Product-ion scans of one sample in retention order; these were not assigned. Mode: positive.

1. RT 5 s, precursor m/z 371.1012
pk 244.202 72
pk 336.228 42
pk 337.212 172
pk 352.072 36
pk 353.255 39
pk 354.239 650
pk 355.070 999

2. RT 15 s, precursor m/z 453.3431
pk 209.165 369
pk 210.149 66
pk 210.168 50
pk 226.191 106
pk 336.228 224
pk 337.232 55
pk 417.323 50
pk 435.333 999
pk 436.337 807
pk 453.344 132

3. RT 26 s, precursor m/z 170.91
pk 59.027 344
pk 84.025 277
pk 96.996 262
pk 97.000 309
pk 120.024 490
pk 122.086 268
pk 129.959 389
pk 138.908 345
pk 143.085 336
pk 144.829 350
pk 152.903 999
pk 153.078 440

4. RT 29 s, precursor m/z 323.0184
pk 196.133 24
pk 251.034 123
pk 295.024 163
pk 304.024 702
pk 305.028 179
pk 323.019 999

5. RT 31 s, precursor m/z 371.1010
pk 244.202 76
pk 336.228 58
pk 337.212 287
pk 338.216 43
pk 354.239 999
pk 355.224 310
pk 356.070 100

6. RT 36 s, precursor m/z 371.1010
pk 244.202 53
pk 336.228 38
pk 337.212 135
pk 352.072 36
pk 353.255 33
pk 354.239 504
pk 355.070 999

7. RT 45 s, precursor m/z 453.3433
pk 209.165 361
pk 210.149 76
pk 210.168 42
pk 226.192 112
pk 336.228 226
pk 337.232 44
pk 417.322 49
pk 435.333 999
pk 436.337 596
pk 453.344 129

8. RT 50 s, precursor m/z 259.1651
pk 114.091 161
pk 128.071 79
pk 214.144 36
pk 224.128 42
pk 241.155 147
pk 242.139 999

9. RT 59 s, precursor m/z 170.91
pk 50.973 231
pk 54.943 207
pk 62.003 236
pk 72.093 271
pk 74.968 236
pk 89.880 325
pk 91.943 250
pk 100.076 265
pk 113.964 347
pk 120.024 291
pk 129.958 467
pk 140.989 278
pk 143.974 376
pk 152.903 999
pk 153.076 444
pk 153.091 411

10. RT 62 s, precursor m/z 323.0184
pk 251.034 118
pk 295.024 154
pk 304.024 593
pk 305.028 139
pk 323.019 999

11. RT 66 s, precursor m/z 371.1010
pk 244.202 63
pk 336.228 43
pk 337.212 160
pk 352.072 41
pk 353.255 38
pk 354.239 615
pk 355.070 999

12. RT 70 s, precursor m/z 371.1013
pk 244.202 74
pk 336.228 57
pk 337.212 289
pk 338.216 49
pk 353.255 39
pk 354.239 999
pk 355.224 279
pk 356.070 89

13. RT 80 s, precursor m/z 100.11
pk 53.081 52
pk 72.044 94
pk 72.068 999
pk 73.986 48

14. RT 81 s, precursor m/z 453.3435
pk 209.165 343
pk 210.149 63
pk 210.168 56
pk 226.191 108
pk 336.228 212
pk 337.232 74
pk 417.322 46
pk 435.333 936
pk 436.336 999
pk 453.344 132

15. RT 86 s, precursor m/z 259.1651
pk 114.091 156
pk 128.071 80
pk 214.144 37
pk 224.128 35
pk 241.155 134
pk 242.139 999

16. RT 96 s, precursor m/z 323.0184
pk 251.034 110
pk 295.024 146
pk 304.024 583
pk 305.028 147
pk 323.019 999

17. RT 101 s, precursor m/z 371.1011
pk 244.202 89
pk 336.228 59
pk 337.212 225
pk 352.072 42
pk 353.255 52
pk 354.239 845
pk 355.070 999

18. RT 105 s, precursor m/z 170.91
pk 50.934 176
pk 57.939 204
pk 58.899 198
pk 58.921 191
pk 77.967 189
pk 78.037 200
pk 82.051 192
pk 94.966 248
pk 99.027 182
pk 105.935 232
pk 119.952 256
pk 120.024 999
pk 123.945 283
pk 124.977 445
pk 129.959 794
pk 140.971 383
pk 143.086 404
pk 143.974 502
pk 147.970 315
pk 152.904 785
pk 155.975 252

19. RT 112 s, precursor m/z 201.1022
pk 108.044 333
pk 159.945 15
pk 171.092 18
pk 172.100 16
pk 184.076 27
pk 201.102 999

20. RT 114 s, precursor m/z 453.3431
pk 209.165 363
pk 210.149 68
pk 210.168 43
pk 226.191 107
pk 336.228 223
pk 337.231 52
pk 417.322 50
pk 435.333 999
pk 436.337 585
pk 453.344 124

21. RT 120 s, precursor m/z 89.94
pk 68.993 146
pk 72.045 83
pk 77.999 999
pk 78.999 135
pk 82.996 740
pk 87.004 460

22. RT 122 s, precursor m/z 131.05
pk 89.940 34
pk 112.956 999
pk 120.024 57

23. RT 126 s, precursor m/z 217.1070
pk 111.044 58
pk 111.080 42
pk 155.070 999
pk 173.081 437
pk 199.097 461

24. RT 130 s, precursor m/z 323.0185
pk 251.034 110
pk 295.024 148
pk 304.024 382
pk 305.028 83
pk 323.019 999

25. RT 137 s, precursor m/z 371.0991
pk 244.202 52
pk 336.228 37
pk 337.212 132
pk 354.239 479
pk 355.069 999

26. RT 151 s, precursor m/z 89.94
pk 50.979 60
pk 68.993 141
pk 77.999 999
pk 82.996 675
pk 87.004 586

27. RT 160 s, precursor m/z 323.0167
pk 223.039 14
pk 251.034 116
pk 295.024 164
pk 304.024 336
pk 305.027 86
pk 323.018 999

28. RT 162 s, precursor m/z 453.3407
pk 209.165 290
pk 210.149 56
pk 210.168 49
pk 226.191 88
pk 336.228 188
pk 337.232 65
pk 417.322 40
pk 435.333 863
pk 436.336 999
pk 453.344 119

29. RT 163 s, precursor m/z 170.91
pk 50.045 41
pk 64.963 38
pk 65.071 42
pk 69.888 38
pk 105.133 37
pk 105.935 120
pk 112.976 43
pk 114.129 41
pk 117.868 47
pk 123.946 63
pk 124.976 174
pk 126.955 70
pk 129.958 185
pk 143.086 84
pk 143.974 131
pk 147.969 96
pk 152.903 165
pk 153.077 55
pk 155.974 92
pk 157.965 52
pk 162.176 41
pk 170.914 999

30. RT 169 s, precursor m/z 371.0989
pk 244.202 53
pk 336.228 36
pk 337.212 125
pk 354.239 439
pk 355.070 999

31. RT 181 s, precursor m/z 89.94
pk 68.993 148
pk 70.992 42
pk 77.999 999
pk 78.999 72
pk 82.996 641
pk 86.879 43
pk 87.004 295

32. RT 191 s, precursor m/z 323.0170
pk 251.034 111
pk 295.024 151
pk 304.024 364
pk 305.028 79
pk 323.019 999

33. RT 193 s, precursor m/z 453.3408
pk 209.165 342
pk 210.149 67
pk 210.168 39
pk 226.192 99
pk 336.228 214
pk 337.232 38
pk 417.323 51
pk 435.333 999
pk 436.337 484
pk 453.344 118

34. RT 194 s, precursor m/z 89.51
pk 50.984 48
pk 58.021 44
pk 68.993 139
pk 77.999 999
pk 82.996 545
pk 87.004 544
pk 87.954 45

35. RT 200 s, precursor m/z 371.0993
pk 244.202 80
pk 336.228 57
pk 337.212 196
pk 352.072 46
pk 353.255 41
pk 354.239 728
pk 355.070 999

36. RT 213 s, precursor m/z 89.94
pk 69.042 46
pk 72.044 77
pk 77.999 999
pk 82.892 45
pk 82.996 661
pk 87.004 446

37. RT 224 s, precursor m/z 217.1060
pk 111.044 68
pk 111.080 42
pk 155.070 999
pk 173.081 463
pk 199.097 483
pk 200.092 39

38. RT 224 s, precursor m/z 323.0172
pk 251.034 107
pk 295.024 150
pk 304.024 408
pk 305.028 83
pk 323.019 999

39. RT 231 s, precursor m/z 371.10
pk 227.176 33
pk 244.202 122
pk 336.228 84
pk 337.212 305
pk 352.072 46
pk 353.255 57
pk 354.239 999
pk 355.070 488

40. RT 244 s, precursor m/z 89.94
pk 56.987 65
pk 65.009 66
pk 68.929 51
pk 68.993 175
pk 72.044 74
pk 77.999 999
pk 78.999 113
pk 82.996 734
pk 87.004 518
pk 88.004 86

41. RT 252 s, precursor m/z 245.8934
pk 120.024 123
pk 227.884 940
pk 228.123 72
pk 245.895 999

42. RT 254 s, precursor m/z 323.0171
pk 120.024 39
pk 251.034 108
pk 295.024 131
pk 304.024 399
pk 305.028 75
pk 323.019 999

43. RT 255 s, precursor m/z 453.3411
pk 209.165 322
pk 210.149 66
pk 226.192 103
pk 336.228 218
pk 417.323 47
pk 435.334 999
pk 436.337 382
pk 453.344 132

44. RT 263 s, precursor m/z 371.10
pk 244.202 112
pk 336.228 78
pk 337.212 283
pk 352.072 51
pk 353.255 57
pk 354.239 999
pk 355.070 377

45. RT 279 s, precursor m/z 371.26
pk 244.202 103
pk 336.228 68
pk 337.212 245
pk 352.908 42
pk 353.255 54
pk 354.239 999
pk 355.070 149

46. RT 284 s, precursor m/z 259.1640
pk 114.091 146
pk 128.071 66
pk 214.144 37
pk 224.128 41
pk 241.155 147
pk 242.139 999

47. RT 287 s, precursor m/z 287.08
pk 114.091 175
pk 177.068 999
pk 242.139 383
pk 269.150 222
pk 269.186 65
pk 270.190 33

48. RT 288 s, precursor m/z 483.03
pk 190.184 59
pk 233.239 61
pk 240.123 74
pk 289.865 58
pk 294.687 55
pk 294.767 53
pk 321.069 62
pk 326.020 63
pk 337.211 253
pk 354.239 999
pk 356.256 105
pk 436.740 115
pk 437.803 78
pk 447.298 96
pk 454.749 235
pk 465.307 826
pk 465.806 267
pk 466.291 900
pk 475.524 68

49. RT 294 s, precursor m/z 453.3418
pk 209.165 306
pk 210.149 58
pk 226.192 94
pk 336.228 198
pk 417.323 51
pk 435.333 999
pk 436.337 303
pk 453.344 133

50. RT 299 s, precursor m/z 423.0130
pk 171.049 182
pk 173.047 62
pk 324.880 127
pk 354.238 40
pk 404.847 999
pk 405.840 276

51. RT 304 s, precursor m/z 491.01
pk 148.816 56
pk 265.299 60
pk 274.209 57
pk 315.270 72
pk 329.020 59
pk 352.835 57
pk 392.892 190
pk 392.911 244
pk 393.029 316
pk 396.431 60
pk 402.775 59
pk 411.837 142
pk 429.847 146
pk 445.828 999
pk 445.871 123
pk 447.798 98
pk 448.792 122
pk 464.776 90
pk 467.906 55
pk 472.861 109
pk 473.795 87
pk 473.849 86

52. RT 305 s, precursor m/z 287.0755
pk 114.091 155
pk 177.068 999
pk 224.128 35
pk 242.139 303
pk 242.159 32
pk 269.150 199
pk 269.186 63

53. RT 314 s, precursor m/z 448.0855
pk 349.987 79
pk 369.050 47
pk 384.908 48
pk 385.075 51
pk 385.097 40
pk 385.148 39
pk 402.857 35
pk 402.903 35
pk 403.052 51
pk 403.088 126
pk 403.235 73
pk 412.046 109
pk 413.077 56
pk 414.061 87
pk 429.072 330
pk 429.131 36
pk 429.847 126
pk 429.958 36
pk 430.056 999
pk 430.137 50
pk 430.842 232
pk 431.087 94

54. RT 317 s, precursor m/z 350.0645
pk 304.025 129
pk 322.035 999
pk 350.066 669

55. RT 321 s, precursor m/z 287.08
pk 114.091 469
pk 177.068 698
pk 224.128 68
pk 242.139 999
pk 269.149 544
pk 269.186 150

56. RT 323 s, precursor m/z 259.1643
pk 114.091 175
pk 128.071 80
pk 224.128 36
pk 241.155 163
pk 242.139 999

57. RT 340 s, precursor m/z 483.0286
pk 216.827 46
pk 304.014 76
pk 317.929 52
pk 337.212 92
pk 354.239 435
pk 372.289 53
pk 396.090 49
pk 447.890 43
pk 447.913 45
pk 462.677 53
pk 464.813 999
pk 465.044 79
pk 465.307 103
pk 465.806 397
pk 466.290 179

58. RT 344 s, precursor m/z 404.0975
pk 280.874 35
pk 323.884 172
pk 324.881 530
pk 342.890 39
pk 358.911 69
pk 359.060 104
pk 385.841 295
pk 386.836 999

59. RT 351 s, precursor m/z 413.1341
pk 368.077 128
pk 368.889 41
pk 369.080 999
pk 378.117 53
pk 395.935 68
pk 396.127 733

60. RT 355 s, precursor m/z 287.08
pk 114.091 457
pk 177.068 780
pk 224.128 61
pk 242.139 999
pk 269.149 505
pk 269.186 132

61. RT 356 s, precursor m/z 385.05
pk 340.082 39
pk 350.067 93
pk 366.061 282
pk 366.897 84
pk 367.064 135
pk 367.093 166
pk 367.187 68
pk 368.076 999
pk 368.217 53
pk 368.254 74

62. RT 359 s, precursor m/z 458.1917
pk 396.127 68
pk 413.134 116
pk 413.946 140
pk 414.138 999
pk 440.807 38
pk 441.279 48

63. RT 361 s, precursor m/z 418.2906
pk 175.063 72
pk 202.050 90
pk 319.883 89
pk 320.878 60
pk 337.896 32
pk 338.066 73
pk 339.074 58
pk 340.081 47
pk 356.076 118
pk 365.054 57
pk 366.060 38
pk 368.076 412
pk 383.063 53
pk 384.071 126
pk 385.080 46
pk 400.082 55
pk 401.077 999
pk 402.061 189

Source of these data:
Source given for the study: environmental samples
Mass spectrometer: LTQ Orbitrap Velos Pro
Run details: health: hydraulic fracturing unimpacted; microcosm type: abiotic; time: day 14; material: stream water; treatment: DBNPA biocide; setting: East Elk stream
Data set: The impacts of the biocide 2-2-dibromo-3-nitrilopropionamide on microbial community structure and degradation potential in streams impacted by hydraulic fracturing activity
